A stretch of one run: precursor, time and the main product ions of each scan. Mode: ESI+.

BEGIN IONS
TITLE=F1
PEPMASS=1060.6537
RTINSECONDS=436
227.1721 6
326.2489 4
328.1830 5
380.2445 9
441.2694 7
455.2770 4
621.4180 4
685.4471 5
706.4009 4
721.4396 4
1056.6263 5
1057.6288 8
1058.6406 41
1060.6555 100
END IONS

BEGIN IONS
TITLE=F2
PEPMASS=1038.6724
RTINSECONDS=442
201.1252 53
227.1739 92
229.1175 52
338.2328 100
342.2038 64
360.2121 47
441.2710 98
454.2537 48
581.3777 87
685.4545 50
701.4450 88
1020.6607 60
1021.6642 50
1038.6724 68
END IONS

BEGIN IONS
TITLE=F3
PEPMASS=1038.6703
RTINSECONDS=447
199.1809 33
201.1237 25
227.1755 62
229.1180 29
245.1880 24
328.1860 35
338.2317 27
352.2482 94
441.2690 89
465.3315 96
466.3336 23
578.4153 48
685.4515 100
686.4487 36
END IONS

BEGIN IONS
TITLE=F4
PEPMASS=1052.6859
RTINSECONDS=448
199.1794 60
227.1754 88
229.1179 51
245.1846 45
328.1864 50
342.1982 46
352.2472 100
370.2545 46
441.2668 62
483.3396 46
683.4387 63
701.4479 46
1034.6783 59
1052.6902 61
END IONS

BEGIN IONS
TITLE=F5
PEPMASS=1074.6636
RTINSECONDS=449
201.1230 4
227.1729 4
328.1790 3
342.2012 4
441.2693 4
442.2706 4
635.4278 4
685.4462 6
706.4062 5
707.4080 3
1070.6383 6
1071.6539 6
1072.6440 30
1074.6677 100
END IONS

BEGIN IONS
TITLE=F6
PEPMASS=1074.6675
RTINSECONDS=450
227.1746 6
229.1177 4
245.1861 4
326.2398 3
342.2010 3
370.2555 3
386.2053 3
441.2671 7
685.4475 5
686.4523 4
1070.6484 6
1071.6466 8
1072.6527 26
1074.6680 100
END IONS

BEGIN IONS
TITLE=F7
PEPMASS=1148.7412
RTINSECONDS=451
199.1768 19
227.1746 32
229.1183 19
328.1874 36
441.2726 30
442.2743 24
455.2844 20
464.2231 17
685.4461 41
686.4575 21
832.4982 28
833.4974 22
1146.7336 54
1148.7345 100
END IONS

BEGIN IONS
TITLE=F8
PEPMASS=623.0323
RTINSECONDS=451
289.9473 7
331.9529 13
351.9578 11
393.9700 24
413.9768 15
415.9754 16
455.9832 25
457.9815 9
475.9948 25
477.9886 35
540.0059 100
541.0057 12
558.0159 33
623.0318 96
END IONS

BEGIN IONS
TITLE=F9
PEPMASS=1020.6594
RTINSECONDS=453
227.1748 89
245.1861 43
338.2307 65
342.2017 55
441.2685 94
451.3150 43
455.2915 70
469.3259 51
568.3772 45
683.4302 100
685.4479 85
699.4656 73
1018.6359 61
1020.6591 96
END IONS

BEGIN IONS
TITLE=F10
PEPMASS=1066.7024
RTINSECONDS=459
227.1760 78
229.1193 91
245.1854 63
325.2113 61
328.1841 62
352.2452 100
366.2625 97
384.2765 70
439.2579 62
440.2380 91
454.2553 65
683.4308 68
1048.6930 61
1066.6989 60
END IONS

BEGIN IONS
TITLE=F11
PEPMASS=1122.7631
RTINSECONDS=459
186.1483 16
199.1814 12
227.1739 26
240.2301 23
328.1848 26
384.2733 100
385.2771 21
441.2710 65
442.2758 15
497.3581 69
498.3625 23
610.4431 29
611.4434 15
1122.7738 14
END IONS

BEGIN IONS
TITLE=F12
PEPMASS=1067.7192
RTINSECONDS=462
199.1788 53
227.1758 85
229.1173 63
243.1323 45
328.1855 45
342.1967 54
352.2464 100
360.2115 43
370.2595 52
441.2714 51
596.4239 48
685.4503 98
701.4467 50
1022.6763 56
END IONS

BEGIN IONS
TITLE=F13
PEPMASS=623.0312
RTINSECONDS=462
289.9439 8
331.9533 12
351.9595 9
393.9677 23
413.9789 12
415.9683 15
455.9850 20
457.9769 7
475.9922 26
477.9866 39
540.0044 100
541.0095 13
558.0161 33
623.0317 99
END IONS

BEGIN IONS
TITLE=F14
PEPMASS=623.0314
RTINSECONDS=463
289.9430 7
331.9527 15
351.9586 8
393.9684 26
413.9751 15
415.9709 17
455.9870 21
457.9813 7
475.9910 26
477.9899 41
540.0054 100
541.0068 13
558.0163 32
623.0322 91
END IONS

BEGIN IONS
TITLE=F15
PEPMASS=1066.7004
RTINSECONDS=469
227.1737 100
229.1160 51
245.1845 45
328.1867 50
352.2464 60
360.2115 51
366.2620 52
439.2527 47
465.3270 57
483.3367 50
683.4340 85
685.4477 71
1048.6910 74
1066.7057 50
END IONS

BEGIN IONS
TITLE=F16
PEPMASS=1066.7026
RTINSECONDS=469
199.1792 50
215.1407 51
227.1748 75
229.1186 69
245.1853 59
328.1881 52
342.2005 58
352.2466 81
366.2633 64
369.1996 100
370.2586 51
371.3258 52
468.2636 52
595.3848 51
END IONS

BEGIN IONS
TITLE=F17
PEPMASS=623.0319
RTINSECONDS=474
331.9526 16
351.9591 9
353.9602 6
393.9689 21
413.9771 15
415.9716 14
455.9861 26
457.9842 8
475.9935 26
477.9879 50
540.0061 99
541.0096 15
558.0184 29
623.0326 100
END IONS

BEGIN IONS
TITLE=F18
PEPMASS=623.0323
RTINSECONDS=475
204.9740 7
289.9415 9
331.9535 12
393.9694 27
413.9762 15
415.9711 19
455.9855 21
457.9817 9
475.9948 23
477.9893 35
540.0070 100
541.0095 13
558.0153 35
623.0306 90
END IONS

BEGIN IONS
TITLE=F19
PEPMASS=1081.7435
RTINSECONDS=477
227.1766 50
243.1346 27
325.2130 39
342.1989 29
352.2475 40
366.2621 32
370.2567 38
441.2722 55
454.2534 51
483.3416 39
596.4237 35
685.4464 100
1036.6888 53
1037.6971 40
END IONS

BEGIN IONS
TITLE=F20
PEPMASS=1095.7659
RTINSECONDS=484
215.1368 58
227.1757 57
243.1316 80
342.2017 70
352.2479 49
370.2549 45
455.2822 56
465.3258 43
483.3421 58
578.4219 42
596.4251 44
699.4669 100
700.4680 55
1050.7197 65
END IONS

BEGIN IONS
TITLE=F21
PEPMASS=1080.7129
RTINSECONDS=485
201.1215 44
227.1744 100
229.1187 58
243.1304 62
245.1813 43
342.2021 76
352.2488 39
366.2594 96
370.2625 41
441.2682 74
685.4488 48
697.4530 43
699.4642 43
1075.6934 49
END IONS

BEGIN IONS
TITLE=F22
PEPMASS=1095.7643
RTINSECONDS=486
199.1808 25
227.1730 55
328.1824 32
342.2001 21
366.2647 40
384.2740 35
441.2669 66
479.3477 25
497.3548 51
610.4441 32
685.4456 100
686.4484 40
1050.7083 57
1051.7124 43
END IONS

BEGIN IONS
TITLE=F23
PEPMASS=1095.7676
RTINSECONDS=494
215.1390 36
227.1742 50
342.2023 37
352.2466 60
370.2558 35
374.2273 36
455.2872 34
465.3336 41
483.3407 68
596.4282 43
699.4620 100
700.4645 45
1050.7106 60
1051.7252 35
END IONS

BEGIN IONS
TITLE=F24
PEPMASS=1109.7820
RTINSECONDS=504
215.1388 25
227.1749 38
243.1325 27
342.2014 30
366.2625 47
384.2722 37
455.2850 27
479.3463 25
497.3575 48
610.4417 35
699.4648 100
700.4706 41
1064.7225 52
1065.7305 35
END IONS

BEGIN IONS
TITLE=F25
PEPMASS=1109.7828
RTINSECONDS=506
215.1391 34
227.1754 43
243.1343 54
342.1991 43
356.2180 36
366.2628 66
384.2727 58
455.2857 41
497.3559 53
610.4421 49
699.4668 100
700.4711 42
1064.7188 48
1065.7332 34
END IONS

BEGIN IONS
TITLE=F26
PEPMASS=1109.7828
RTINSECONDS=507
215.1370 41
227.1748 64
243.1325 72
342.1993 48
356.2191 41
366.2617 71
384.2712 78
455.2868 41
479.3466 43
497.3557 61
610.4424 54
699.4650 100
700.4664 46
1064.7246 47
END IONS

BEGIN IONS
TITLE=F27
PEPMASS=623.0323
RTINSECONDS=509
289.9420 7
331.9516 9
351.9567 7
393.9706 21
413.9751 15
415.9721 16
455.9888 18
457.9827 6
475.9943 19
477.9868 36
540.0049 92
541.0110 11
558.0138 35
623.0325 100
END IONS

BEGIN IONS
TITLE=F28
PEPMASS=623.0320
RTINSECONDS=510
289.9438 7
331.9522 11
351.9592 9
393.9691 21
413.9751 15
415.9737 12
455.9857 22
457.9834 6
475.9938 23
477.9906 35
540.0052 100
541.0085 15
558.0171 33
623.0315 94
END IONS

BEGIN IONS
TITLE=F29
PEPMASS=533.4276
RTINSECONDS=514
109.1030 7
135.1176 7
156.1396 26
262.2545 12
278.2502 22
280.2623 100
282.2764 13
284.2968 9
294.2402 12
296.2560 31
297.2571 9
516.4710 8
518.4802 8
533.4276 85
END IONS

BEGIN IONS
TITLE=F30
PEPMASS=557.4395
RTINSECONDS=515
144.1399 12
156.1389 8
158.1546 10
256.2626 9
280.2637 44
281.2689 8
282.2789 100
283.2807 16
298.2720 35
299.2787 12
300.2858 13
382.3633 12
520.5128 10
557.4416 78
END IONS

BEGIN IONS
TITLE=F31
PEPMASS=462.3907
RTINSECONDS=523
111.1150 4
149.1276 3
172.1738 3
212.2303 3
224.2015 8
226.2129 9
282.2764 43
283.2775 3
292.2607 3
345.2523 3
366.4043 4
429.3748 3
459.2379 3
462.3914 100
END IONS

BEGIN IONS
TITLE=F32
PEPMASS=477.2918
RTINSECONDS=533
99.0841 5
109.1060 12
177.0114 5
184.1759 6
236.2421 7
238.2142 17
240.2813 5
253.0068 5
253.0416 100
271.0422 5
307.1166 5
309.1031 57
365.1682 15
394.3584 5
END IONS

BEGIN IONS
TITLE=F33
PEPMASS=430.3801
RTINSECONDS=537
95.0735 3
96.0953 2
156.1743 35
157.1819 4
192.1483 3
239.2366 8
256.2608 27
257.2641 5
311.2933 2
346.2788 2
369.3813 2
394.4023 18
395.4077 4
430.3796 100
END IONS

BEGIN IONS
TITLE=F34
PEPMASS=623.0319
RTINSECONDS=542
289.9416 9
331.9533 13
351.9576 12
393.9699 25
413.9741 20
415.9697 11
455.9855 24
457.9840 8
475.9946 23
477.9876 40
540.0056 100
541.0098 11
558.0153 30
623.0344 83
END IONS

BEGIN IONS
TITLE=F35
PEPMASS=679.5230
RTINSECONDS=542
161.1330 13
235.2390 12
245.2231 32
256.2628 100
257.2684 21
263.2367 35
280.2631 34
281.2599 13
282.2777 21
284.2927 28
292.2606 31
298.2697 18
299.2538 15
677.5489 17
END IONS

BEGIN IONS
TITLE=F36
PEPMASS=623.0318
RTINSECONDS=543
331.9523 11
393.9678 24
413.9763 15
415.9720 14
455.9869 21
457.9852 9
475.9926 24
477.9890 41
540.0065 100
541.0110 11
558.0166 32
619.5362 12
620.5392 10
623.0311 84
END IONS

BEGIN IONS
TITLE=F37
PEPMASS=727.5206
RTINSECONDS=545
161.1323 8
263.2400 8
280.2685 10
281.2586 6
298.2752 6
299.2580 8
320.2565 7
562.5048 6
613.5273 100
614.5333 42
615.5278 14
647.4313 13
648.4206 6
727.5197 34
END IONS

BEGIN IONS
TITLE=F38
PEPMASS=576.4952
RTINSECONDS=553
156.1445 5
183.1407 5
261.2152 5
264.2674 7
266.2778 7
279.2299 5
280.2576 10
281.2659 8
282.2772 12
320.2563 85
321.2550 11
574.4701 5
574.5188 7
576.4954 100
END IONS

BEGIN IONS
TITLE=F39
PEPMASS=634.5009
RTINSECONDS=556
95.0877 5
109.1026 4
156.1391 3
182.1899 4
247.2449 4
256.2664 4
264.2679 28
265.2718 5
280.2640 6
282.2781 100
283.2813 17
502.4972 7
520.5050 9
521.5157 5
END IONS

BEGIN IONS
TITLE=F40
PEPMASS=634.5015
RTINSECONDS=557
121.1011 4
135.1157 4
247.2402 4
256.2632 5
264.2669 35
265.2735 7
280.2631 9
282.2778 100
283.2820 19
284.2868 4
502.4983 7
503.5006 4
520.5120 9
521.5110 5
END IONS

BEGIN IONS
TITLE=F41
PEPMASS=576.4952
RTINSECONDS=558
109.1046 2
121.1014 2
123.1038 2
194.1155 2
270.2768 2
280.2577 2
282.2793 2
292.2214 5
320.1953 3
320.2547 84
321.2576 15
341.3115 2
574.5104 6
576.4968 100
END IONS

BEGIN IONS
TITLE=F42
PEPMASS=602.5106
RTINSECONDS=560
256.2623 4
266.2835 16
267.2889 3
284.2895 3
320.1996 2
320.2548 71
321.2584 16
325.3171 4
504.5097 5
505.5212 3
544.5025 4
563.5556 6
564.5549 6
602.5103 100
END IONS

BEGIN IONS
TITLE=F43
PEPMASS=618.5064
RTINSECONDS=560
109.1026 5
256.2605 9
264.2661 9
266.2833 100
267.2867 18
270.2787 6
393.9698 6
455.9884 7
475.9920 6
477.9920 11
504.5099 52
505.5151 22
540.0067 30
558.0148 9
END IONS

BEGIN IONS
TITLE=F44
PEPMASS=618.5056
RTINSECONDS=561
109.1018 6
239.2339 5
256.2609 10
264.2664 8
266.2832 100
267.2874 22
393.9703 5
455.9853 6
475.9921 6
477.9901 9
504.5126 53
505.5154 22
540.0044 22
558.0116 10
END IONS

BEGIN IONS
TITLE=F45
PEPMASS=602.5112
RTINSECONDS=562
109.1031 9
256.2632 11
266.2838 61
267.2872 9
283.3071 9
284.2933 10
320.2553 62
321.2576 19
325.3226 19
504.5176 26
505.5156 15
563.5502 33
564.5555 26
602.5104 100
END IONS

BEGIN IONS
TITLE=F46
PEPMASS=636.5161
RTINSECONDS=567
95.0874 2
109.1007 2
123.1183 2
239.2383 3
256.2618 4
266.2825 46
267.2864 9
282.2776 4
284.2936 100
285.2967 21
504.5124 31
505.5146 13
522.5224 11
523.5295 4
END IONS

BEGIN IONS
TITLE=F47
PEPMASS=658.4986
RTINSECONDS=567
95.0888 1
247.2392 3
263.2438 1
264.2688 4
280.2622 2
284.2957 2
341.3034 2
542.4885 5
543.4883 4
544.4277 4
544.5052 100
545.5103 31
546.5094 6
658.4972 16
END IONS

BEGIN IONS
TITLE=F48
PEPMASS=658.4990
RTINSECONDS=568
245.2265 3
263.2394 4
299.2542 2
341.3051 5
342.3084 2
418.3606 2
542.4906 4
543.4888 2
544.4361 3
544.5055 100
545.4327 2
545.5083 32
546.5163 5
658.4996 14
END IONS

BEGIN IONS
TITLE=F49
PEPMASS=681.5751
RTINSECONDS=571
109.1010 5
239.2362 6
266.2844 55
267.2859 13
284.2944 100
285.2972 18
380.3835 5
504.5123 57
505.5158 19
506.5205 6
522.5237 29
523.5280 11
678.5612 31
679.5627 24
END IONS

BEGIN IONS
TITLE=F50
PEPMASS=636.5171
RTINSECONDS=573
109.1024 2
123.1168 1
158.1550 2
256.2623 3
266.2834 25
267.2849 5
284.2941 100
285.2964 20
380.3867 2
396.3819 2
504.5127 15
505.5167 5
522.5236 10
523.5261 4
END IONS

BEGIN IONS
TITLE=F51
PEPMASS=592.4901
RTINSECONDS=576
109.1009 4
237.1127 6
265.1070 8
282.2484 3
282.2766 8
309.2912 3
309.3252 17
310.3098 100
311.3118 14
327.3359 22
328.3342 3
590.4750 3
590.5261 5
592.4912 100
END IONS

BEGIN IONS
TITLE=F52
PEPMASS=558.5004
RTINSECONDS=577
95.0878 6
109.1032 6
239.2350 5
256.2649 10
266.2834 88
267.2852 14
284.2938 100
285.2987 24
422.4332 3
504.5119 44
505.5144 15
522.5215 6
540.4865 7
542.4899 3
END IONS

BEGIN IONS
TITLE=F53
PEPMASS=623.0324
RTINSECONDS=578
282.2842 13
284.2935 10
289.9419 13
331.9480 13
393.9696 23
413.9778 19
415.9708 17
455.9848 21
475.9864 15
477.9838 43
540.0073 93
541.0148 12
558.0185 37
623.0331 100
END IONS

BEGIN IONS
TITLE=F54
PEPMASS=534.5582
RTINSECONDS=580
109.1028 4
239.2321 6
256.2633 15
268.2980 14
280.2622 9
282.2798 8
284.2905 5
296.3305 100
297.3344 16
298.2747 37
299.2741 7
336.8007 4
531.4836 4
534.5599 68
END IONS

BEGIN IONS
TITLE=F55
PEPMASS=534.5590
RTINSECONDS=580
156.1393 4
239.2392 8
256.2635 26
268.2985 17
280.2621 6
284.2890 5
296.3291 100
297.3319 21
298.2737 40
298.3375 7
299.2761 4
434.4340 5
531.4878 4
534.5598 80
END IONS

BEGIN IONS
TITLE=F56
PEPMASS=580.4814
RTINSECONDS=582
263.2424 1
280.2622 2
298.2692 1
542.4846 1
544.3854 1
544.5048 100
545.5077 38
546.5136 6
577.5313 15
578.5378 6
580.4883 1
END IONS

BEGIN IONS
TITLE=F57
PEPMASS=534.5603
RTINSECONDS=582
109.1053 4
137.1328 5
198.2225 4
239.2385 7
256.2607 21
257.2640 6
266.2851 5
268.2988 28
269.3002 5
282.2739 8
296.3292 89
297.3343 20
298.2709 17
534.5609 100
END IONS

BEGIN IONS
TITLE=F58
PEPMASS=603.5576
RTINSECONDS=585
95.0874 6
151.1479 5
266.2489 9
266.2836 62
267.2834 9
284.2949 100
285.2981 24
320.2537 12
504.5118 47
505.5170 13
522.5276 10
540.4890 15
543.4875 7
558.5236 8
END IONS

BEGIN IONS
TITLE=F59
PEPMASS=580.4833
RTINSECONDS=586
149.0966 7
191.1077 9
229.1583 12
247.1661 8
275.1654 9
276.1664 5
517.4628 6
518.4632 5
536.5363 6
544.5037 100
545.5110 33
546.5143 6
577.5343 41
578.5425 11
END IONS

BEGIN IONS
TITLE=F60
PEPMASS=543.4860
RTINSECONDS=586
153.0961 2
186.1298 1
193.0170 1
195.0699 1
209.0825 1
256.2577 2
274.2738 11
275.2753 4
285.2937 4
305.1585 2
421.4683 1
428.2359 1
469.9916 2
543.4906 100
END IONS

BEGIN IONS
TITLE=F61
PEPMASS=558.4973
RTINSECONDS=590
184.1669 10
239.2378 8
266.2817 100
267.2843 28
282.2780 98
283.2812 26
284.2912 84
285.2962 23
318.2547 30
319.2575 10
320.2513 15
504.5124 48
505.5125 15
540.4955 9
END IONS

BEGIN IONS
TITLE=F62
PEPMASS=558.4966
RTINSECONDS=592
137.1292 8
170.1509 7
266.2830 59
267.2838 19
282.2768 100
283.2813 27
284.2937 48
285.2980 16
318.2553 16
319.2572 6
320.2512 12
504.5108 22
505.5183 18
520.4999 11
END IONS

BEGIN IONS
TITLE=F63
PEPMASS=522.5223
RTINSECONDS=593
123.1159 2
141.1287 3
256.2622 3
268.2977 18
269.3026 3
270.3142 2
282.2768 14
283.2805 4
284.2924 100
285.2962 18
286.2983 2
506.5268 19
507.5273 5
522.5201 6
END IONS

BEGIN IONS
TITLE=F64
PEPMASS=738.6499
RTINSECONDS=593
152.1118 1
172.1494 1
217.1077 1
263.2430 1
282.2746 1
457.3729 24
458.3809 12
459.3868 2
504.5128 1
702.5600 3
703.5769 2
735.5443 2
736.6107 1
738.6475 100
END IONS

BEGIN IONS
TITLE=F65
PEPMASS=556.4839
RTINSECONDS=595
95.0831 2
156.1397 5
264.2662 2
265.2564 2
266.2828 3
282.2781 100
283.2800 17
284.2914 4
318.2551 27
319.2550 5
320.2513 9
520.5050 8
521.5099 5
556.4797 3
END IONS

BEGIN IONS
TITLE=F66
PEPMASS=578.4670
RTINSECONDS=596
209.0752 2
245.2258 2
246.2290 2
266.2862 2
282.2708 2
296.2983 4
416.3468 3
542.4896 36
543.4962 18
544.5089 9
545.5189 2
576.4677 2
576.5338 15
578.4689 100
END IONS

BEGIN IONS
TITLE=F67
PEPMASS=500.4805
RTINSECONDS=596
105.0660 7
119.0906 23
123.0438 6
133.1004 10
147.1179 9
200.1409 5
256.2643 21
262.2511 87
263.2574 31
264.2506 7
266.2771 8
416.3666 6
416.4000 6
500.4798 100
END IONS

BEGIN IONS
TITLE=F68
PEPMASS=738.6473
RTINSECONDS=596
125.1363 5
217.1196 4
267.1246 4
280.2695 4
294.2819 7
311.1502 4
381.1764 4
457.3770 42
458.3757 12
674.5706 4
702.5684 7
703.5613 6
734.6080 4
738.6493 100
END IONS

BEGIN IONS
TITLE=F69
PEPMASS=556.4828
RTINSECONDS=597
95.0868 4
156.1392 12
193.1944 2
256.2615 3
264.2671 3
266.2840 8
282.2773 100
283.2827 21
284.2891 9
318.2561 27
319.2584 6
320.2523 8
504.5115 3
520.5052 8
END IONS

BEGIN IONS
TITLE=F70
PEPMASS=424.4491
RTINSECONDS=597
102.0920 1
116.9720 2
132.9841 2
168.1281 2
186.2227 2
200.1991 5
212.1633 2
235.0981 2
242.2412 2
253.1377 2
256.2634 19
257.2659 8
310.1350 2
424.4476 100
END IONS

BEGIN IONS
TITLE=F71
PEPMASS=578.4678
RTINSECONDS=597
156.1432 7
168.0892 7
209.1172 14
237.1107 10
282.2824 8
294.2895 6
347.2682 6
387.1823 9
519.5353 6
542.4849 34
543.4914 15
544.4989 22
576.5349 42
578.4644 100
END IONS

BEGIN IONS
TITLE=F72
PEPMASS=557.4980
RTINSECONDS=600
95.0884 8
149.1316 10
156.1395 8
256.2717 9
264.2723 12
266.2787 10
282.2754 100
283.2852 27
284.2922 16
318.2514 19
320.2492 14
504.5178 7
521.5136 7
557.4996 60
END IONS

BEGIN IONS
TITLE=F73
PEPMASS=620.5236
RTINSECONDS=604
284.2924 15
329.9638 5
331.9483 6
351.9591 6
393.9669 10
413.9737 9
415.9713 5
455.9850 13
475.9863 10
477.9937 14
504.5048 7
540.0049 41
558.0148 13
620.5204 100
END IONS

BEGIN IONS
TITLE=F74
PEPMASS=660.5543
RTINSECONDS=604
113.0980 3
139.1029 2
145.0977 3
179.0667 3
269.2594 2
304.2638 8
312.3301 3
320.2341 3
342.3073 2
367.2385 2
375.2580 3
376.3207 4
658.5391 9
660.5548 100
END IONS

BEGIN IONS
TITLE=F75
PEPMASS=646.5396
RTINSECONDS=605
161.1353 2
209.0755 2
263.2353 2
264.2655 2
265.2579 2
282.2806 2
290.2497 1
295.2835 2
317.1730 1
334.2384 2
353.2748 3
504.5222 2
644.5605 4
646.5411 100
END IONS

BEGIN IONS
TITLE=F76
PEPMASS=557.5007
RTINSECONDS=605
109.1043 11
158.1539 11
184.8857 5
253.1387 5
264.2615 6
282.2768 16
283.1455 6
283.2819 13
284.2943 13
285.2958 5
294.1247 6
301.2114 6
396.3752 7
557.5025 100
END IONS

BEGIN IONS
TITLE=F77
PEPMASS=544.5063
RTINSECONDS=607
145.0884 7
158.9740 6
159.0764 7
216.9237 5
217.1115 6
236.9700 6
274.2716 12
275.2704 5
308.1941 6
310.3033 10
363.2525 6
367.1374 6
542.4919 72
544.5024 100
END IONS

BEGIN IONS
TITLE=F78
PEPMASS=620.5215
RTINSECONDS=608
266.2801 2
268.3028 1
353.2615 1
393.9664 2
415.9728 1
455.9848 2
477.9904 2
504.5129 3
505.5097 2
526.4957 2
540.0110 7
558.0190 3
586.5202 2
620.5227 100
END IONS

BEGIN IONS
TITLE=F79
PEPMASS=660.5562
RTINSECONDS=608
249.1879 6
268.2981 6
304.2536 14
337.2737 7
452.7094 6
584.5005 6
601.4720 10
601.5079 7
603.4823 6
615.5744 6
658.5040 13
658.5675 18
658.6522 6
660.5521 100
END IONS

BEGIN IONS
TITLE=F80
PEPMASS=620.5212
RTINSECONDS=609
266.2769 1
353.2635 2
381.2908 1
393.9772 1
413.9745 1
455.9931 1
475.9958 1
477.9876 1
504.4967 1
540.0062 5
541.0114 1
558.0194 1
618.5533 1
620.5204 100
END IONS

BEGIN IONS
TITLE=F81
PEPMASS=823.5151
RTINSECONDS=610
171.1537 6
226.9556 6
228.0882 6
358.2561 5
367.1634 5
377.1988 8
620.5291 6
656.4890 5
672.5451 11
673.5599 7
711.3936 13
712.4067 7
753.5966 5
823.5167 100
END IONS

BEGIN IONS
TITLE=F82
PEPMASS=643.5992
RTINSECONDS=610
95.0883 20
200.8652 17
212.2034 21
221.2248 20
239.2351 62
240.2383 34
241.2354 22
267.2708 22
268.2645 50
269.2626 23
313.2756 32
341.3047 25
641.4808 29
641.5288 100
END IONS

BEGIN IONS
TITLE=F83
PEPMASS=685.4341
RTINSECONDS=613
685.4340 100
END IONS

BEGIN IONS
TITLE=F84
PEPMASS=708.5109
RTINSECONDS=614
439.2036 19
440.2075 4
495.2641 90
496.2674 32
497.2705 6
551.3275 100
552.3299 41
553.3343 8
607.3909 80
608.3919 35
609.3958 8
663.4532 52
664.4587 20
665.4614 6
END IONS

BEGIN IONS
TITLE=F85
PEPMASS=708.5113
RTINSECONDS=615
439.2017 18
440.2054 4
495.2652 100
496.2687 27
497.2723 6
551.3276 94
552.3324 33
553.3365 7
607.3892 71
608.3943 27
609.3998 8
663.4521 40
664.4535 18
665.4614 5
END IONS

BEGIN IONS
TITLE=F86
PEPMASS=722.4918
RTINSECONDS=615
439.2021 16
440.2047 4
495.2643 73
496.2689 22
551.3274 67
552.3307 25
553.3327 5
607.3903 51
608.3942 21
609.3944 5
663.4531 27
664.4564 12
685.4359 100
686.4363 4
END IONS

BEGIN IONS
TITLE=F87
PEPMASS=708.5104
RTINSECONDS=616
439.2024 21
440.2063 5
495.2644 98
496.2668 27
497.2709 6
551.3268 100
552.3304 36
553.3338 7
607.3903 83
608.3943 34
609.3964 8
663.4515 43
664.4562 23
665.4587 5
END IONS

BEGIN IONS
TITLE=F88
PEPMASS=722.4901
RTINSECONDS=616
439.2011 10
495.2643 48
496.2682 15
497.2722 3
551.3270 50
552.3316 18
553.3331 4
607.3895 33
608.3942 12
609.3981 3
663.4532 14
664.4562 6
685.4354 100
686.4362 4
END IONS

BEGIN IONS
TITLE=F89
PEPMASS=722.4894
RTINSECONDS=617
439.2012 7
440.2050 3
495.2635 36
496.2689 9
497.2690 2
551.3287 33
552.3284 12
553.3314 2
607.3894 22
608.3912 10
663.4554 8
664.4551 4
685.4347 100
686.4369 6
END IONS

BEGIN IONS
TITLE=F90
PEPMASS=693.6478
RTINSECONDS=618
109.1023 9
158.1536 14
266.2790 10
267.2899 5
284.2940 100
285.3009 14
396.3806 33
436.2999 5
504.5128 15
505.5186 6
522.5235 29
523.5232 12
536.5410 4
660.5532 4
END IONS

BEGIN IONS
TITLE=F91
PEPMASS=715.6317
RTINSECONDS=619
141.9836 3
263.2306 5
264.0876 4
309.1410 3
320.2553 4
323.1011 4
386.2979 3
601.5164 4
646.5318 8
647.5461 5
712.5767 4
712.6215 6
713.6213 5
715.6334 100
END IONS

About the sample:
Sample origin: Bacillus subtilis
MS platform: maXis
Sample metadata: run type: standard; strain: EA-CB0015
Title: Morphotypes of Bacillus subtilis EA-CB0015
